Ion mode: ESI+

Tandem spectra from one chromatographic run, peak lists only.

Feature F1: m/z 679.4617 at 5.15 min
| m/z | rel. int. |
|---|---|
| 679.4584 | 100 |
| 677.3488 | 21 |
| 677.3807 | 20 |
| 677.4414 | 14 |
| 676.8654 | 13 |
| 215.1292 | 11 |
| 676.3785 | 11 |
| 184.0768 | 8 |
| 369.2032 | 6 |
| 493.2451 | 6 |

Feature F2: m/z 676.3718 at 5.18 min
| m/z | rel. int. |
|---|---|
| 676.3686 | 100 |
| 674.3770 | 50 |
| 673.3741 | 39 |
| 673.8712 | 37 |
| 673.4377 | 36 |
| 199.1304 | 32 |
| 215.1258 | 28 |
| 133.0847 | 26 |
| 189.1129 | 22 |
| 184.0756 | 21 |

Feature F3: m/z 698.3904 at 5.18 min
| m/z | rel. int. |
|---|---|
| 698.3820 | 100 |
| 215.1256 | 74 |
| 696.3714 | 50 |
| 696.4232 | 50 |
| 695.3745 | 43 |
| 227.1281 | 32 |
| 695.4352 | 32 |
| 187.1260 | 27 |
| 133.0856 | 26 |
| 171.1001 | 22 |

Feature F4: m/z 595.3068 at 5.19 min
| m/z | rel. int. |
|---|---|
| 595.3123 | 100 |
| 593.3395 | 21 |
| 227.1228 | 13 |
| 407.2039 | 10 |
| 592.3884 | 10 |
| 592.3287 | 8 |
| 593.2879 | 8 |
| 592.2968 | 7 |
| 577.3615 | 6 |
| 178.1236 | 6 |

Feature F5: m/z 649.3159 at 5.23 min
| m/z | rel. int. |
|---|---|
| 649.3168 | 100 |
| 647.3611 | 56 |
| 646.4294 | 25 |
| 235.0920 | 16 |
| 335.2224 | 15 |
| 646.3801 | 14 |
| 646.8666 | 13 |
| 199.1349 | 13 |
| 227.1246 | 13 |
| 323.2570 | 12 |

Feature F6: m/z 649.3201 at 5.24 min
| m/z | rel. int. |
|---|---|
| 649.3180 | 100 |
| 647.3576 | 38 |
| 646.4106 | 16 |
| 215.1291 | 15 |
| 646.3470 | 14 |
| 323.2590 | 8 |
| 321.2503 | 7 |
| 205.1174 | 6 |
| 191.1050 | 6 |
| 631.4241 | 6 |

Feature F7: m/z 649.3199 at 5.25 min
| m/z | rel. int. |
|---|---|
| 649.3193 | 100 |
| 646.4047 | 33 |
| 647.3737 | 32 |
| 647.4157 | 26 |
| 423.2120 | 20 |
| 101.0631 | 20 |
| 647.3150 | 18 |
| 125.0942 | 15 |
| 215.1285 | 15 |
| 167.1074 | 14 |

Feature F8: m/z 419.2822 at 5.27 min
| m/z | rel. int. |
|---|---|
| 419.2759 | 100 |
| 417.2556 | 15 |
| 313.2166 | 9 |
| 359.2015 | 8 |
| 387.7500 | 8 |
| 171.1184 | 7 |
| 189.1904 | 7 |
| 244.0820 | 6 |
| 154.0859 | 6 |
| 225.1050 | 6 |

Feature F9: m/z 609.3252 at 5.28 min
| m/z | rel. int. |
|---|---|
| 609.3192 | 100 |
| 607.3378 | 61 |
| 606.3920 | 37 |
| 423.1907 | 23 |
| 199.1341 | 19 |
| 215.1233 | 16 |
| 593.3871 | 13 |
| 405.1682 | 12 |
| 133.0894 | 12 |
| 417.2518 | 12 |

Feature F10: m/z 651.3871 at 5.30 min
| m/z | rel. int. |
|---|---|
| 651.3860 | 100 |
| 649.3223 | 45 |
| 649.4527 | 44 |
| 649.4099 | 23 |
| 648.4180 | 21 |
| 463.2762 | 15 |
| 649.8651 | 15 |
| 367.1833 | 14 |
| 227.1261 | 13 |
| 323.2581 | 13 |

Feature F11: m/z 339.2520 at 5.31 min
| m/z | rel. int. |
|---|---|
| 339.2515 | 100 |
| 337.2407 | 14 |
| 176.1142 | 11 |
| 109.0648 | 11 |
| 207.0786 | 11 |
| 87.0426 | 10 |
| 151.1211 | 10 |
| 321.2285 | 10 |
| 319.2273 | 10 |
| 320.2578 | 10 |

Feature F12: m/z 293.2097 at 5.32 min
| m/z | rel. int. |
|---|---|
| 293.2097 | 100 |
| 291.1924 | 19 |
| 274.1751 | 14 |
| 135.0772 | 13 |
| 195.1105 | 12 |
| 154.1251 | 11 |
| 277.2139 | 10 |
| 234.0997 | 9 |
| 133.0999 | 9 |
| 121.0909 | 9 |

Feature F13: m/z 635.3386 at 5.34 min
| m/z | rel. int. |
|---|---|
| 635.3389 | 100 |
| 633.3672 | 29 |
| 632.3600 | 16 |
| 319.2240 | 15 |
| 475.2351 | 14 |
| 191.1063 | 12 |
| 163.1136 | 11 |
| 619.3417 | 10 |
| 365.2278 | 9 |
| 209.1556 | 9 |

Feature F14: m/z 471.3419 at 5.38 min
| m/z | rel. int. |
|---|---|
| 453.3384 | 100 |
| 405.1652 | 96 |
| 387.1515 | 63 |
| 469.3080 | 59 |
| 428.1841 | 52 |
| 423.1703 | 48 |
| 123.1147 | 37 |
| 244.1610 | 35 |
| 201.1573 | 33 |
| 406.1644 | 33 |

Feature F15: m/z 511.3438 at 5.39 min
| m/z | rel. int. |
|---|---|
| 511.3363 | 100 |
| 509.3125 | 28 |
| 97.0667 | 11 |
| 184.0736 | 11 |
| 145.1006 | 10 |
| 160.1215 | 9 |
| 125.0874 | 9 |
| 143.1100 | 8 |
| 123.0817 | 8 |
| 295.1926 | 8 |

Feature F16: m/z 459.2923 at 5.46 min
| m/z | rel. int. |
|---|---|
| 459.2944 | 100 |
| 457.3162 | 21 |
| 119.0818 | 9 |
| 406.1624 | 8 |
| 395.9092 | 8 |
| 155.1079 | 8 |
| 89.0615 | 7 |
| 133.0643 | 7 |
| 175.0843 | 7 |
| 111.0802 | 6 |

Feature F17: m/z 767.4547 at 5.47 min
| m/z | rel. int. |
|---|---|
| 767.4531 | 100 |
| 765.4371 | 39 |
| 579.3484 | 18 |
| 437.2187 | 17 |
| 765.3755 | 15 |
| 764.4368 | 13 |
| 353.2283 | 12 |
| 337.1963 | 11 |
| 763.4548 | 11 |
| 511.3333 | 11 |

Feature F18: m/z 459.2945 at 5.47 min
| m/z | rel. int. |
|---|---|
| 459.2926 | 100 |
| 457.3121 | 10 |
| 443.3383 | 8 |
| 437.2350 | 8 |
| 171.1167 | 7 |
| 457.2442 | 7 |
| 179.1387 | 7 |
| 293.2272 | 7 |
| 147.1187 | 6 |
| 245.1159 | 6 |

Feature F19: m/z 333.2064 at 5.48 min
| m/z | rel. int. |
|---|---|
| 333.2033 | 100 |
| 180.1410 | 10 |
| 165.0091 | 10 |
| 217.1938 | 9 |
| 237.1387 | 9 |
| 289.1572 | 9 |
| 224.1690 | 9 |
| 285.1903 | 9 |
| 331.2189 | 9 |
| 95.0841 | 8 |

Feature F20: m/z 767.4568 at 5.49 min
| m/z | rel. int. |
|---|---|
| 767.4517 | 100 |
| 765.4018 | 23 |
| 765.4497 | 21 |
| 763.4318 | 15 |
| 227.1295 | 15 |
| 764.3815 | 15 |
| 215.1262 | 14 |
| 764.4878 | 13 |
| 764.4385 | 12 |
| 579.3502 | 11 |

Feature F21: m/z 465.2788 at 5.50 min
| m/z | rel. int. |
|---|---|
| 465.2789 | 100 |
| 463.2962 | 27 |
| 161.0961 | 18 |
| 151.1145 | 17 |
| 265.1403 | 15 |
| 463.2552 | 15 |
| 225.1004 | 12 |
| 179.1063 | 12 |
| 109.1014 | 11 |
| 269.1339 | 11 |

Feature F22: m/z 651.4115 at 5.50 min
| m/z | rel. int. |
|---|---|
| 648.3815 | 100 |
| 649.3892 | 89 |
| 649.4252 | 70 |
| 648.4306 | 43 |
| 199.1304 | 36 |
| 333.2016 | 32 |
| 306.1946 | 31 |
| 147.1153 | 28 |
| 259.1751 | 28 |
| 249.1194 | 26 |

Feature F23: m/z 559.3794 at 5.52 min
| m/z | rel. int. |
|---|---|
| 559.3821 | 100 |
| 557.3621 | 28 |
| 556.3219 | 7 |
| 419.2449 | 6 |
| 409.2508 | 6 |
| 199.1311 | 6 |
| 167.1008 | 5 |
| 168.0938 | 5 |
| 143.1106 | 4 |
| 524.3275 | 4 |

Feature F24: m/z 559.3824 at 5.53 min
| m/z | rel. int. |
|---|---|
| 559.3783 | 100 |
| 557.3632 | 33 |
| 556.3522 | 8 |
| 430.2672 | 8 |
| 155.1082 | 5 |
| 89.0577 | 4 |
| 557.2584 | 4 |
| 189.1189 | 4 |
| 177.1105 | 4 |
| 344.2050 | 4 |

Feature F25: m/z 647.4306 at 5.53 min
| m/z | rel. int. |
|---|---|
| 647.4330 | 100 |
| 645.4058 | 85 |
| 259.1717 | 21 |
| 626.3696 | 15 |
| 644.3630 | 15 |
| 627.3988 | 14 |
| 627.3579 | 13 |
| 640.3705 | 13 |
| 577.0146 | 12 |
| 173.1264 | 11 |

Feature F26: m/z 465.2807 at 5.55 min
| m/z | rel. int. |
|---|---|
| 465.2833 | 100 |
| 119.0862 | 11 |
| 463.2595 | 11 |
| 283.1713 | 10 |
| 325.2793 | 9 |
| 463.3764 | 9 |
| 204.9016 | 8 |
| 419.1714 | 8 |
| 429.2553 | 8 |
| 463.7614 | 8 |

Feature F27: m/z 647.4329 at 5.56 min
| m/z | rel. int. |
|---|---|
| 647.4375 | 100 |
| 645.4140 | 55 |
| 644.3954 | 21 |
| 645.8770 | 18 |
| 215.1284 | 16 |
| 609.4178 | 14 |
| 459.2660 | 11 |
| 259.1701 | 11 |
| 165.0884 | 9 |
| 301.2157 | 9 |

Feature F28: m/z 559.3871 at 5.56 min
| m/z | rel. int. |
|---|---|
| 559.3868 | 100 |
| 557.3614 | 68 |
| 557.3141 | 22 |
| 556.3512 | 11 |
| 305.2520 | 10 |
| 205.0921 | 10 |
| 557.8253 | 10 |
| 291.1978 | 9 |
| 539.3228 | 9 |
| 83.0854 | 8 |

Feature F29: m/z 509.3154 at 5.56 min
| m/z | rel. int. |
|---|---|
| 507.3062 | 100 |
| 357.1878 | 60 |
| 133.0870 | 52 |
| 159.1194 | 48 |
| 435.3439 | 48 |
| 276.2012 | 46 |
| 295.1891 | 45 |
| 493.3307 | 45 |
| 169.0496 | 42 |
| 89.0587 | 38 |

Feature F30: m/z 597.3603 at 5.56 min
| m/z | rel. int. |
|---|---|
| 597.3611 | 100 |
| 595.3456 | 61 |
| 594.3275 | 25 |
| 325.2730 | 21 |
| 121.0992 | 14 |
| 209.1171 | 14 |
| 285.1850 | 14 |
| 227.1293 | 14 |
| 323.1330 | 13 |
| 413.2411 | 13 |
